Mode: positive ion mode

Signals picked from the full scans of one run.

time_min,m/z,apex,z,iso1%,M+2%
17.88,165.985,4.4e1,-,-,-
17.88,177.054,4.0e1,-,-,-
17.88,316.848,3.5e1,-,-,-
17.89,158.003,6.6e1,-,-,-
17.89,118.963,3.4e1,-,-,-
17.90,279.853,7.5e1,-,-,-
17.90,254.890,3.8e1,-,-,-
17.90,357.787,2.4e1,-,-,-
17.91,241.884,6.4e1,-,-,-
17.92,252.968,4.0e1,-,-,-
17.92,262.873,3.5e1,-,-,-
17.92,451.737,2.9e1,-,-,-
17.92,213.882,2.6e1,-,-,-
17.92,474.708,2.4e1,-,-,-
17.93,254.882,5.2e1,-,-,-
17.93,225.884,4.4e1,-,-,-
17.93,112.523,4.1e1,-,-,-
17.94,140.997,9.5e1,-,-,-
17.94,271.889,6.6e1,-,-,-
17.94,116.970,3.8e1,-,-,-
17.94,407.768,2.9e1,-,-,-
17.94,149.024,2.6e1,-,-,-
17.94,289.881,7.3e1,-,-,-
17.94,285.888,5.6e1,-,-,-
17.94,122.965,4.5e1,-,-,-
17.95,147.937,9.8e1,-,-,-
17.95,149.937,9.2e1,-,-,-
17.95,318.790,4.1e1,-,-,-
17.95,156.988,3.4e1,-,-,-
17.95,522.689,2.6e1,-,-,-
17.96,147.935,9.3e1,-,-,-
17.96,318.787,5.0e1,-,-,-
17.96,131.975,4.6e1,-,-,-
17.96,330.789,4.4e1,-,-,-
17.96,596.631,2.7e1,-,-,-
17.97,363.789,1.0e2,-,-,-
17.97,277.863,7.5e1,-,-,-
17.97,299.876,6.5e1,-,-,-
17.97,313.895,4.6e1,-,-,-
17.97,278.886,3.3e1,-,-,-
17.97,217.859,3.3e1,-,-,-
17.98,483.710,4.4e1,-,-,-
17.98,449.753,3.1e1,-,-,-
17.98,218.864,2.5e1,-,-,-
17.99,363.783,9.2e1,-,-,-
17.99,263.865,9.2e1,-,-,-
17.99,149.933,8.7e1,-,-,-
17.99,244.866,8.6e1,-,-,-
17.99,304.885,7.2e1,-,-,-
17.99,114.222,5.6e1,-,-,-
17.99,185.986,3.9e1,-,-,-
17.99,485.721,3.5e1,-,-,-
17.99,274.862,2.9e1,-,-,-
18.00,409.766,4.1e1,-,-,-
18.00,488.727,3.8e1,-,-,-
18.00,136.461,3.2e1,-,-,-
18.00,590.616,3.0e1,-,-,-
18.00,607.634,2.9e1,-,-,-
18.00,408.776,7.1e1,-,-,-
18.00,144.980,6.1e1,-,-,-
18.00,288.883,5.0e1,-,-,-
18.00,477.690,4.4e1,-,-,-
18.01,114.278,5.0e1,-,-,-
18.01,501.672,3.4e1,-,-,-
18.01,475.692,3.2e1,-,-,-
18.01,524.663,2.7e1,-,-,-
18.01,142.247,2.4e1,-,-,-
18.02,623.592,2.7e1,-,-,-
18.02,621.590,2.6e1,-,-,-
18.02,283.855,2.4e1,-,-,-
18.03,156.975,7.2e1,-,-,-
18.03,474.687,3.8e1,-,-,-
18.03,676.567,2.9e1,-,-,-
18.03,641.581,2.9e1,-,-,-
18.04,476.689,4.2e1,-,-,-
18.04,410.775,3.5e1,-,-,-
18.04,662.570,3.0e1,-,-,-
18.04,702.526,3.0e1,-,-,-
18.04,677.555,2.7e1,-,-,-
18.04,613.599,2.7e1,-,-,-
18.04,646.565,2.6e1,-,-,-
18.04,681.551,2.5e1,-,-,-
18.05,302.864,9.5e1,-,-,-
18.05,255.852,8.6e1,-,-,-
18.05,156.971,6.5e1,-,-,-
18.05,277.857,5.2e1,-,-,-
18.05,296.869,4.6e1,-,-,-
18.05,594.621,3.8e1,-,-,-
18.05,503.673,3.8e1,-,-,-
18.05,596.633,3.0e1,-,-,-
18.05,345.802,2.9e1,-,-,-
18.05,501.663,2.8e1,-,-,-
18.05,340.800,2.8e1,-,-,-
18.05,294.874,5.3e1,-,-,-
18.05,663.557,3.5e1,-,-,-
18.05,472.686,3.2e1,-,-,-
18.05,620.610,3.1e1,-,-,-
18.05,711.538,3.0e1,-,-,-
18.05,674.564,2.8e1,-,-,-
18.05,829.456,2.5e1,-,-,-
